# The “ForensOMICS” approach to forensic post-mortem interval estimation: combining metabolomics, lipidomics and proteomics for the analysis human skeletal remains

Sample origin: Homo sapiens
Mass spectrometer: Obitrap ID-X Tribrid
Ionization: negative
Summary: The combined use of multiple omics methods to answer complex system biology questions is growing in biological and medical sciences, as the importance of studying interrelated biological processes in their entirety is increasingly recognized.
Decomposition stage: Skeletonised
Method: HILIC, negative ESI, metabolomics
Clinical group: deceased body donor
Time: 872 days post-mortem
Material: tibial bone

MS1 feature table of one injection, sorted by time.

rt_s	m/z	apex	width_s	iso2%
608	748.5629	5.4e4	4	-
608	688.5996	5.1e4	5	36
608	820.6091	4.6e4	5	-
608	826.6208	2.5e5	5	22
608	529.5084	1.6e5	5	-
608	848.6178	9.6e4	5	-
609	666.6362	8.7e4	5	-
609	770.6021	5.9e4	4	-
609	1033.7888	1.1e5	6	26
610	810.6410	2.3e5	6	18
610	754.6541	2.2e5	4	-
610	696.6442	1.6e5	6	-
610	759.6440	1.6e5	5	23
610	744.6252	1.1e5	6	39
610	856.6314	7.1e4	4	-
610	775.6260	4.7e4	7	-
610	778.6158	1.7e5	5	-
610	664.6225	1.6e5	4	-
610	861.6945	8.9e4	5	-
610	824.6099	7.0e4	7	-
611	728.6207	2.0e5	6	-
611	727.6195	1.7e5	7	-
611	719.6280	8.8e4	4	-
612	794.5951	1.8e5	5	-
612	900.7114	8.5e4	6	-
612	748.6044	2.7e5	5	14
612	887.7189	6.3e4	6	-
613	812.6955	9.6e4	5	-
613	772.6490	7.7e4	13	-
613	802.6671	5.3e4	6	45
613	870.7271	5.6e4	5	-
615	685.6076	2.3e5	6	-
615	754.6329	7.8e4	5	-
615	776.6515	7.2e4	5	34
615	736.6046	6.2e4	4	-
615	882.7553	1.1e5	7	25
615	786.6785	1.1e5	6	-
615	919.5977	9.0e4	20	-
615	877.5517	9.0e4	60	-
615	756.4622	8.4e4	71	-
615	606.3218	6.9e4	28	-
618	1147.8046	7.1e4	8	32
618	782.6852	9.6e4	6	-
618	796.7007	8.6e4	6	-
618	1130.8533	5.7e4	7	-
620	884.7158	5.2e4	4	-
620	921.5950	4.7e4	27	-
620	752.6745	6.0e4	5	-
621	935.7314	1.1e5	5	-
621	555.4760	6.7e4	5	-
621	925.7015	6.4e4	5	47
621	708.6485	1.1e5	7	-
622	505.4972	1.4e5	6	-
622	482.3313	7.9e4	173	-
623	699.6244	7.2e4	7	-
623	826.7121	5.3e4	10	-
623	908.6999	4.6e4	5	-
623	685.6476	2.7e5	10	14
623	607.6015	2.0e5	6	10
623	755.4601	1.4e5	78	-
623	672.6044	1.2e5	5	42
623	881.6699	9.4e4	6	28
623	973.6626	7.0e4	68	-
623	870.7255	6.8e4	7	-
623	719.5665	5.8e4	35	-
624	712.6434	2.9e5	3	15
624	845.6995	2.5e5	6	23
624	702.6143	2.4e5	5	31
624	716.6302	2.3e5	5	41
624	737.6398	1.4e5	5	-
624	936.7241	9.3e4	9	-
624	652.6229	7.3e4	4	-
624	794.6463	6.1e4	4	-
624	743.6496	6.1e4	6	-
624	729.6336	5.4e4	5	-
624	861.6974	4.7e4	8	-
625	795.6813	6.0e4	4	-
625	869.7169	5.3e4	4	-
626	724.6438	3.0e5	5	-
626	824.6571	2.8e5	5	18
626	773.6595	1.8e5	4	18
626	710.6624	1.4e5	4	-
626	806.7200	1.0e5	5	-
626	731.5965	7.8e4	4	-
626	709.6118	7.6e4	8	-
626	892.6433	5.7e4	5	-
626	887.6753	5.3e4	4	-
626	788.6409	1.6e5	4	-
626	714.6160	1.5e5	5	-
626	760.6116	1.3e5	5	-
626	668.6102	1.2e5	5	28
626	823.5401	7.3e4	67	-
626	860.6966	4.9e4	4	-
627	824.5905	5.4e4	5	-
627	802.6567	5.0e4	3	-
628	733.6443	2.1e5	5	13
628	525.4870	1.3e5	5	-
628	730.5523	8.4e4	5	-
628	752.5916	6.7e4	5	45
628	609.4389	6.1e4	4	-
628	830.6080	5.6e4	6	-
628	925.8410	4.7e4	6	-
628	1129.1167	9.6e4	5	37
628	648.6283	8.9e4	6	-
629	859.7212	1.7e5	4	-
629	713.6276	1.5e5	5	-
629	728.5541	7.4e4	5	-
629	850.7836	5.0e4	6	-
630	551.5051	7.6e4	6	-
630	1161.8206	1.1e5	5	30
631	672.6048	1.2e5	5	29
631	800.6917	8.5e4	7	-
632	884.7428	1.7e5	5	-
632	583.4711	1.3e5	6	-
633	810.7161	1.5e5	10	12
634	796.7013	4.6e4	5	-
634	673.6481	1.4e5	9	-
634	595.5318	9.9e4	5	39
634	707.5961	6.4e4	10	-
634	622.5501	4.8e4	5	-
635	722.6644	1.8e5	5	13
636	766.6903	1.1e5	5	-
636	913.6042	9.8e4	85	-
636	822.7164	8.9e4	5	-
636	812.6872	5.2e4	5	-
636	840.7265	2.9e5	5	21
636	830.6979	1.9e5	5	47
636	647.6326	1.1e5	8	-
636	683.5962	6.0e4	6	-
637	859.6635	1.2e5	5	23
637	633.5916	6.3e4	6	-
638	810.6254	8.4e4	5	-
638	764.6372	1.2e5	5	-
639	713.6391	2.1e5	5	-
639	1002.8217	7.3e4	7	31
640	866.7422	2.5e5	5	23
640	856.7130	2.1e5	5	44
640	831.5608	2.1e5	80	-
640	898.7582	1.7e5	5	28
640	934.7334	1.5e5	5	55
640	766.5765	1.4e5	74	-
640	912.6026	1.1e5	106	-
640	866.5898	1.0e5	108	-
640	757.6620	9.6e4	7	-
640	797.5058	7.5e4	69	-
640	808.6630	6.5e4	5	-
640	883.5977	5.4e4	28	-
640	962.6310	5.1e4	51	-
640	760.6568	1.2e5	5	40
641	770.6851	1.4e5	5	-
641	738.6593	1.7e5	5	-
641	972.6597	9.2e4	65	-
641	728.6311	9.2e4	5	-
642	824.7320	1.6e5	9	24
642	845.6997	1.3e5	5	27
642	814.7036	9.4e4	9	43
642	756.6496	8.6e4	5	-
642	833.5631	5.3e4	51	-
642	776.6354	6.8e4	5	-
642	914.6032	5.3e4	67	-
643	725.6393	1.2e5	5	-
644	1175.8359	7.9e4	5	27
644	557.5393	7.6e4	5	-
644	755.7372	5.2e4	5	-
646	764.6380	5.8e4	4	-
646	603.5814	5.3e4	4	-
647	810.7162	1.3e5	8	22
647	698.6555	1.1e5	5	-
647	800.6877	8.2e4	8	45
649	756.5455	1.2e5	63	-
649	826.7031	2.1e5	5	-
649	710.6271	1.2e5	5	-
649	904.7188	5.4e4	6	-
650	828.6957	1.9e5	6	-
651	736.6798	8.8e4	4	-
651	936.7354	4.9e4	7	-
651	849.6703	8.6e4	6	-
652	827.6925	2.6e5	6	-
652	954.6492	1.7e5	108	-
652	832.5635	1.2e5	77	-
652	727.6567	6.3e4	9	-
652	865.7467	5.7e4	5	-
652	755.6508	5.3e4	9	-
652	777.5903	4.9e4	68	-
652	713.6794	2.2e5	10	17
652	1016.8368	8.9e4	6	-
652	819.7411	6.6e4	5	-
654	710.6645	1.6e5	6	12
654	845.7564	1.0e5	7	-
654	754.6896	1.2e5	6	-
654	951.7255	8.1e4	6	34
654	583.5075	6.8e4	6	-
654	729.6357	5.8e4	8	-
654	721.6119	5.2e4	9	-
654	744.6611	5.0e4	5	43
655	784.7001	2.1e5	5	16
655	774.6719	1.4e5	5	45
655	700.6353	7.3e4	6	33
656	838.7471	1.0e5	9	-
656	680.6539	9.7e4	6	-
